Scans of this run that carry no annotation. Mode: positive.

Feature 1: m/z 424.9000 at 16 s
peak 90.9767 / 100.0, peak 220.9351 / 69.9, peak 288.9215 / 28.3, peak 200.1706 / 4.8, peak 419.6809 / 4.6, peak 86.0132 / 4.3, peak 199.7923 / 4.3, peak 50.9216 / 3.8

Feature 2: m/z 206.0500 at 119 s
peak 206.0482 / 100.0, peak 161.0962 / 7.2, peak 119.0853 / 6.4, peak 84.9597 / 6.4, peak 182.9136 / 5.4, peak 159.1179 / 5.3, peak 189.0561 / 4.9, peak 105.0700 / 4.5, peak 147.0794 / 3.9, peak 163.0755 / 3.9

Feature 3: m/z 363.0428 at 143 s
peak 353.0595 / 100.0, peak 363.0437 / 44.5, peak 335.0483 / 35.6, peak 208.0392 / 27.1, peak 226.0504 / 11.3, peak 180.0443 / 11.2, peak 354.0621 / 8.7, peak 84.9598 / 8.6, peak 317.0374 / 4.4, peak 198.0550 / 3.8

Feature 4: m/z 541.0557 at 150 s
peak 156.0113 / 100.0, peak 271.0316 / 71.4, peak 108.0443 / 17.9, peak 272.0338 / 3.3, peak 157.0136 / 3.2, peak 520.3536 / 2.5, peak 86.9495 / 2.4, peak 279.8207 / 2.3, peak 409.9642 / 2.3

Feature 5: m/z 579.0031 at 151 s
peak 344.9996 / 100.0, peak 363.0095 / 30.2, peak 91.9114 / 9.7, peak 548.8727 / 9.6, peak 326.9913 / 8.8, peak 395.6526 / 8.5, peak 152.8609 / 7.9, peak 90.0525 / 7.3, peak 74.9552 / 6.7

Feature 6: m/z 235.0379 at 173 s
peak 235.0384 / 100.0, peak 200.0686 / 23.3, peak 207.0238 / 4.2, peak 84.9598 / 3.0, peak 145.1019 / 2.8, peak 175.0748 / 2.7, peak 229.9289 / 2.5, peak 126.9097 / 2.5, peak 211.9393 / 2.4, peak 196.1882 / 2.3

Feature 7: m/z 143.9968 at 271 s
peak 122.0193 / 100.0, peak 84.9598 / 74.1, peak 120.0236 / 21.1, peak 121.9662 / 17.1, peak 102.9702 / 13.4, peak 79.0181 / 13.1, peak 97.0077 / 11.1, peak 88.0232 / 8.0, peak 120.9808 / 4.5, peak 70.0129 / 3.8

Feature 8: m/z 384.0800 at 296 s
peak 384.0754 / 100.0, peak 316.0850 / 29.9, peak 328.0833 / 24.6, peak 346.0977 / 23.9, peak 298.0741 / 4.5, peak 292.0847 / 3.9, peak 91.9118 / 3.5, peak 334.0997 / 3.3, peak 80.1141 / 2.9

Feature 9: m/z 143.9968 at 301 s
peak 122.0193 / 100.0, peak 84.9598 / 72.0, peak 79.0181 / 27.3, peak 121.9663 / 22.8, peak 88.0233 / 15.3, peak 120.0237 / 14.7, peak 102.9703 / 13.6, peak 97.0077 / 8.6, peak 70.0130 / 5.5, peak 56.9652 / 5.1

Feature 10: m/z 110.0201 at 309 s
peak 87.0041 / 100.0, peak 96.0093 / 12.2, peak 77.9990 / 9.4, peak 88.0043 / 5.3, peak 97.0097 / 4.7, peak 67.0546 / 4.5, peak 69.0450 / 3.1, peak 105.0034 / 2.9, peak 81.0700 / 2.7, peak 72.9375 / 2.6

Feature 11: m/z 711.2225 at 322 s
peak 398.0912 / 100.0, peak 416.1016 / 24.7, peak 316.0853 / 11.2, peak 399.0946 / 8.3, peak 370.0602 / 4.9, peak 276.0907 / 3.6, peak 334.0963 / 3.3, peak 328.0846 / 3.0, peak 417.1048 / 2.8, peak 346.0959 / 2.2

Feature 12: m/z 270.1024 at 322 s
peak 270.1024 / 100.0, peak 213.1103 / 37.0, peak 185.1154 / 13.8, peak 214.1133 / 8.8, peak 212.1069 / 7.5, peak 184.1120 / 4.5, peak 241.1049 / 3.1, peak 186.1189 / 2.1

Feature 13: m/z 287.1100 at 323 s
peak 268.0966 / 100.0, peak 269.0999 / 64.3, peak 287.1101 / 33.3, peak 270.1031 / 4.4, peak 212.1070 / 2.5, peak 240.9099 / 1.7, peak 184.1128 / 1.6, peak 249.8464 / 1.1, peak 79.9394 / 1.1, peak 84.1122 / 1.1

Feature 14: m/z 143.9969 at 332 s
peak 122.0193 / 100.0, peak 84.9598 / 84.1, peak 121.9662 / 40.3, peak 79.0180 / 20.0, peak 102.9702 / 13.8, peak 120.0238 / 12.3, peak 88.0232 / 8.6, peak 62.9295 / 7.8, peak 97.0076 / 7.5, peak 120.9810 / 5.5

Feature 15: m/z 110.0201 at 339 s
peak 87.0042 / 100.0, peak 96.0094 / 11.1, peak 77.9990 / 9.3, peak 88.0042 / 9.1, peak 97.0096 / 4.6, peak 72.9375 / 4.0, peak 90.9476 / 2.9, peak 69.0450 / 2.6, peak 86.0066 / 2.6, peak 67.0545 / 2.3

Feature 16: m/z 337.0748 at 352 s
peak 337.0747 / 100.0, peak 80.9479 / 2.6, peak 299.0637 / 2.2

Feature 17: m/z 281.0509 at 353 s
peak 281.0513 / 100.0, peak 266.9999 / 44.6, peak 91.0577 / 37.5, peak 67.0496 / 21.1

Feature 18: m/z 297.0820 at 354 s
peak 232.9275 / 100.0, peak 250.9390 / 86.4, peak 283.0306 / 50.2, peak 84.9597 / 19.8, peak 204.9322 / 16.6, peak 71.0860 / 15.3, peak 91.0568 / 15.0, peak 175.0918 / 13.5, peak 286.3198 / 12.7, peak 88.1152 / 11.3

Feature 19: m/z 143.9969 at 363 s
peak 84.9598 / 100.0, peak 121.9662 / 96.9, peak 122.0193 / 88.8, peak 79.0181 / 71.8, peak 88.0232 / 34.1, peak 102.9703 / 17.1, peak 62.9295 / 15.6, peak 103.9557 / 11.6, peak 70.0129 / 10.9, peak 120.0237 / 8.6

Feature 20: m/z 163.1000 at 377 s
peak 113.9637 / 100.0, peak 131.9742 / 46.7, peak 163.0981 / 40.9, peak 72.9374 / 29.0, peak 90.9474 / 10.0, peak 107.0855 / 6.5, peak 100.0244 / 5.9, peak 71.9296 / 5.6, peak 123.0787 / 4.8, peak 121.0649 / 2.7

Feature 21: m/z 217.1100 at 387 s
peak 133.1011 / 100.0, peak 199.0762 / 92.4, peak 186.1926 / 90.7

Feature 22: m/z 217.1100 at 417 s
peak 153.9371 / 100.0, peak 80.9482 / 90.2, peak 147.0809 / 72.0, peak 84.0187 / 64.9, peak 93.9925 / 58.9

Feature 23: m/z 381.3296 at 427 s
peak 381.3292 / 100.0, peak 145.0427 / 29.1, peak 129.0479 / 12.6, peak 160.8446 / 6.1, peak 197.0256 / 5.5, peak 81.0028 / 5.3

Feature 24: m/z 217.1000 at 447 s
peak 80.9480 / 100.0, peak 153.9378 / 27.0, peak 214.1867 / 20.2, peak 110.0828 / 19.3, peak 208.0921 / 18.9, peak 62.8966 / 15.9

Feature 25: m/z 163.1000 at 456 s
peak 113.9637 / 100.0, peak 163.0979 / 49.5, peak 131.9742 / 41.9, peak 72.9374 / 31.6, peak 90.9477 / 12.3, peak 154.9902 / 4.8, peak 105.0337 / 4.3, peak 100.0242 / 3.8, peak 133.9535 / 3.6, peak 71.9296 / 3.4

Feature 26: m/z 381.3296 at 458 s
peak 381.3298 / 100.0, peak 145.0427 / 11.9, peak 80.9479 / 10.1, peak 129.0478 / 7.6

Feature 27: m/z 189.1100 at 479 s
peak 172.0873 / 100.0, peak 148.0869 / 76.1, peak 149.0233 / 31.4, peak 58.0545 / 16.0, peak 176.0427 / 15.7, peak 173.9435 / 14.2, peak 139.1542 / 13.9, peak 50.0531 / 11.7

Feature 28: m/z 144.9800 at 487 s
peak 121.9662 / 100.0, peak 62.9295 / 17.9, peak 103.9556 / 10.9, peak 144.9823 / 5.6

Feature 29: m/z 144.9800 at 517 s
peak 121.9662 / 100.0, peak 62.9295 / 19.2, peak 103.9556 / 11.1, peak 144.9822 / 5.1, peak 122.9699 / 1.4

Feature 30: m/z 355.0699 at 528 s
peak 91.0574 / 100.0, peak 285.0093 / 44.8, peak 355.0705 / 34.3, peak 73.0471 / 28.3, peak 95.0158 / 17.6, peak 93.0365 / 14.9, peak 268.9775 / 12.3, peak 117.0732 / 9.7, peak 103.0755 / 8.9, peak 79.0211 / 8.7

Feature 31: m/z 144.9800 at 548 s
peak 121.9662 / 100.0, peak 62.9295 / 19.1, peak 103.9556 / 11.5, peak 144.9822 / 5.7, peak 122.9696 / 1.3, peak 80.9400 / 1.0

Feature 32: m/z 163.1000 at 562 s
peak 163.0980 / 100.0, peak 113.9638 / 32.4, peak 105.0337 / 12.7, peak 122.0713 / 12.7, peak 131.9745 / 10.6, peak 136.0867 / 5.2, peak 72.9375 / 4.7, peak 82.0293 / 3.3, peak 121.9703 / 2.9, peak 68.0184 / 2.8

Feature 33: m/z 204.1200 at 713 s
peak 113.9638 / 100.0, peak 131.9743 / 42.1, peak 154.9903 / 10.2, peak 72.9375 / 6.9, peak 112.9667 / 6.1, peak 122.0716 / 6.0, peak 163.0982 / 4.9, peak 187.0983 / 4.7, peak 90.9476 / 1.8, peak 146.0716 / 1.6

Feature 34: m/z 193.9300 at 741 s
peak 135.0442 / 100.0, peak 188.9246 / 54.3, peak 58.0656 / 32.6, peak 193.9303 / 27.0, peak 170.9140 / 13.9, peak 84.9599 / 9.6, peak 138.0665 / 7.5, peak 119.0855 / 4.6, peak 95.0854 / 3.8, peak 170.9733 / 3.6

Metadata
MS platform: Q Exactive
Run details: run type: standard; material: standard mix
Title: SEED - Saliva Dataset
Tags: saliva, human, SEED
Repository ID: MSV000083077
